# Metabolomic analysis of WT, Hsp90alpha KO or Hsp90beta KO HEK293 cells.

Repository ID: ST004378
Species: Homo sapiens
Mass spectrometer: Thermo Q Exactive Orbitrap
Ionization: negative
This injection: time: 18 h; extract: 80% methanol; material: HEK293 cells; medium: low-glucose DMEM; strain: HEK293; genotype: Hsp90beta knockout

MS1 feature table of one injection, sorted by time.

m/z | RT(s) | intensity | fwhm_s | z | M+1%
169.026 | 706 | 5.0e4 | 19 | - | -
155.035 | 706 | 4.3e4 | 17 | - | -
436.157 | 706 | 4.3e4 | 10 | - | -
101.036 | 706 | 3.9e4 | 19 | - | -
91.031 | 706 | 3.5e4 | 12 | - | -
242.052 | 707 | 1.1e5 | 15 | - | -
145.014 | 707 | 6.2e4 | 28 | - | -
244.065 | 707 | 5.4e4 | 13 | - | -
173.045 | 707 | 4.8e4 | 34 | - | -
119.039 | 707 | 4.3e4 | 15 | - | -
113.061 | 707 | 3.4e4 | 28 | - | -
163.052 | 709 | 9.0e4 | 10 | - | -
192.958 | 709 | 8.1e4 | 10 | - | -
237.124 | 709 | 6.0e4 | 24 | - | -
412.077 | 709 | 5.8e4 | 7 | - | -
376.079 | 709 | 5.7e4 | 9 | - | -
182.046 | 709 | 5.2e4 | 32 | - | -
193.026 | 709 | 4.8e4 | 13 | - | -
153.056 | 709 | 3.8e4 | 23 | - | -
176.056 | 709 | 3.7e4 | 13 | - | -
182.021 | 709 | 3.7e4 | 32 | - | -
341.019 | 710 | 1.1e5 | 7 | - | -
390.095 | 710 | 9.7e4 | 7 | - | -
275.125 | 710 | 8.8e4 | 11 | - | -
204.051 | 710 | 8.3e4 | 7 | - | -
200.056 | 710 | 7.4e4 | 15 | - | -
87.045 | 710 | 5.6e4 | 42 | - | -
175.061 | 710 | 5.0e4 | 6 | - | -
260.125 | 710 | 4.6e4 | 9 | - | -
127.076 | 710 | 4.5e4 | 33 | - | -
174.992 | 710 | 4.4e4 | 15 | - | -
302.045 | 710 | 4.2e4 | 7 | - | -
313.115 | 710 | 3.7e4 | 11 | - | -
207.045 | 711 | 3.0e5 | 11 | - | -
274.104 | 711 | 2.3e5 | 11 | 1 | 17
401.015 | 711 | 2.1e5 | 16 | 1 | 25
140.012 | 711 | 2.0e5 | 16 | - | -
487.092 | 711 | 1.3e5 | 6 | - | -
179.014 | 711 | 1.2e5 | 22 | - | -
550.127 | 711 | 1.1e5 | 10 | - | -
175.025 | 711 | 9.9e4 | 10 | - | -
259.036 | 711 | 9.8e4 | 13 | - | -
96.009 | 711 | 9.6e4 | 51 | - | -
481.102 | 711 | 8.6e4 | 9 | - | -
279.019 | 711 | 8.5e4 | 7 | - | -
301.001 | 711 | 5.4e4 | 6 | - | -
318.043 | 711 | 4.8e4 | 7 | - | -
128.031 | 711 | 4.6e4 | 12 | - | -
211.061 | 711 | 3.5e4 | 13 | - | -
158.127 | 711 | 3.4e4 | 10 | - | -
354.098 | 711 | 3.3e4 | 5 | - | -
199.098 | 711 | 3.3e4 | 13 | - | -
404.126 | 712 | 1.7e5 | 10 | - | -
406.032 | 712 | 9.7e4 | 12 | - | -
362.079 | 712 | 7.4e4 | 7 | - | -
626.198 | 712 | 5.1e4 | 5 | - | -
103.031 | 712 | 4.9e4 | 15 | - | -
338.996 | 712 | 4.9e4 | 16 | - | -
165.067 | 712 | 4.7e4 | 25 | - | -
85.004 | 712 | 4.4e4 | 37 | - | -
404.025 | 712 | 4.3e4 | 7 | - | -
114.003 | 712 | 4.1e4 | 12 | - | -
189.030 | 712 | 4.0e4 | 18 | - | -
201.113 | 712 | 3.2e4 | 23 | - | -
94.981 | 712 | 3.1e4 | 12 | - | -
113.989 | 712 | 3.1e4 | 17 | - | -
222.059 | 714 | 1.5e5 | 11 | - | -
337.001 | 714 | 1.2e5 | 13 | - | -
180.030 | 714 | 5.4e4 | 29 | - | -
234.029 | 714 | 5.4e4 | 10 | - | -
303.051 | 714 | 5.3e4 | 9 | - | -
415.055 | 714 | 5.2e4 | 6 | - | -
478.090 | 714 | 4.1e4 | 7 | - | -
231.018 | 714 | 3.6e4 | 11 | - | -
213.150 | 714 | 3.5e4 | 12 | - | -
206.057 | 714 | 3.0e4 | 15 | - | -
418.090 | 715 | 3.0e5 | 7 | - | -
134.028 | 715 | 1.5e5 | 12 | - | -
229.012 | 715 | 8.8e4 | 16 | - | -
140.571 | 715 | 6.5e4 | 7 | - | -
396.107 | 715 | 6.5e4 | 6 | - | -
611.149 | 715 | 5.9e4 | 15 | - | -
274.141 | 715 | 5.4e4 | 15 | - | -
107.053 | 715 | 5.2e4 | 11 | - | -
440.072 | 715 | 4.9e4 | 5 | - | -
353.075 | 715 | 4.6e4 | 17 | - | -
120.012 | 715 | 4.4e4 | 10 | - | -
244.985 | 715 | 3.2e4 | 16 | - | -
167.010 | 715 | 3.0e4 | 19 | - | -
454.078 | 716 | 2.0e5 | 6 | - | -
382.042 | 716 | 1.4e5 | 7 | - | -
95.025 | 716 | 1.2e5 | 64 | - | -
629.131 | 716 | 6.6e4 | 5 | - | -
162.023 | 716 | 5.7e4 | 10 | - | -
231.999 | 716 | 5.6e4 | 6 | - | -
301.026 | 716 | 5.5e4 | 6 | - | -
558.067 | 716 | 5.3e4 | 8 | - | -
220.887 | 716 | 4.7e4 | 37 | - | -
484.093 | 716 | 4.5e4 | 5 | - | -
323.008 | 716 | 3.6e4 | 5 | - | -
